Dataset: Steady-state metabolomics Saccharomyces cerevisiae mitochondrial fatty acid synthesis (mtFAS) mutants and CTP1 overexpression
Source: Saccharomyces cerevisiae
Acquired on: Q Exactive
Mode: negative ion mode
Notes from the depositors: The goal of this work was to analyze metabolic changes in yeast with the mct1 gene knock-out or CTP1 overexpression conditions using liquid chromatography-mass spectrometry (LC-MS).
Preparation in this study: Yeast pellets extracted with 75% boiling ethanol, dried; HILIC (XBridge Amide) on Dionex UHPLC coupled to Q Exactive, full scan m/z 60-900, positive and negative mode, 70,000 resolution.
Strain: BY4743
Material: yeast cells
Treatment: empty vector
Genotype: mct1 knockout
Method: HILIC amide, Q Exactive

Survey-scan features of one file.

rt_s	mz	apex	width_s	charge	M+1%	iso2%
755	122.025	1.3e6	1	-	-	-
755	117.020	2.4e6	12	-	-	-
756	111.009	8.7e6	2	-	-	-
756	113.025	7.3e6	10	-	-	-
756	159.030	1.8e6	11	-	-	-
756	257.114	2.0e6	5	-	-	-
757	275.125	3.8e6	5	1	15	-
757	156.991	1.7e6	14	-	-	-
757	526.117	1.6e6	5	-	-	-
758	161.046	5.5e6	56	-	-	-
758	113.025	4.9e6	10	-	-	-
758	154.999	2.8e6	10	-	-	-
758	662.102	1.6e6	5	1	28	-
758	246.146	1.7e6	5	1	18	-
759	289.033	8.4e6	6	1	8	3
759	384.033	1.5e6	6	-	-	-
760	284.910	1.5e6	6	-	-	-
760	132.030	3.8e6	6	-	-	-
762	358.948	3.0e6	6	1	15	-
763	561.955	1.3e6	6	-	-	-
764	463.978	2.7e6	6	-	-	-
764	448.004	5.1e6	5	1	11	-
764	626.052	1.4e6	5	1	22	-
764	508.012	1.8e6	7	-	-	-
764	545.983	2.6e6	5	1	15	-
765	383.113	3.4e6	12	-	-	-
766	220.983	2.0e6	6	-	-	-
766	129.020	7.4e6	18	1	7	-
766	112.013	4.2e6	3	-	-	-
766	394.955	4.1e6	9	1	9	-
766	281.004	1.9e6	5	-	-	-
766	87.009	9.3e6	5	-	-	-
766	85.030	6.6e6	9	-	-	-
766	160.962	3.5e6	5	-	-	-
766	147.030	2.3e6	19	-	-	-
766	497.102	1.6e6	14	-	-	-
767	199.001	7.1e6	6	-	-	-
767	138.980	2.8e6	7	-	-	-
767	223.001	1.4e6	5	-	-	-
767	356.999	3.7e6	8	1	10	-
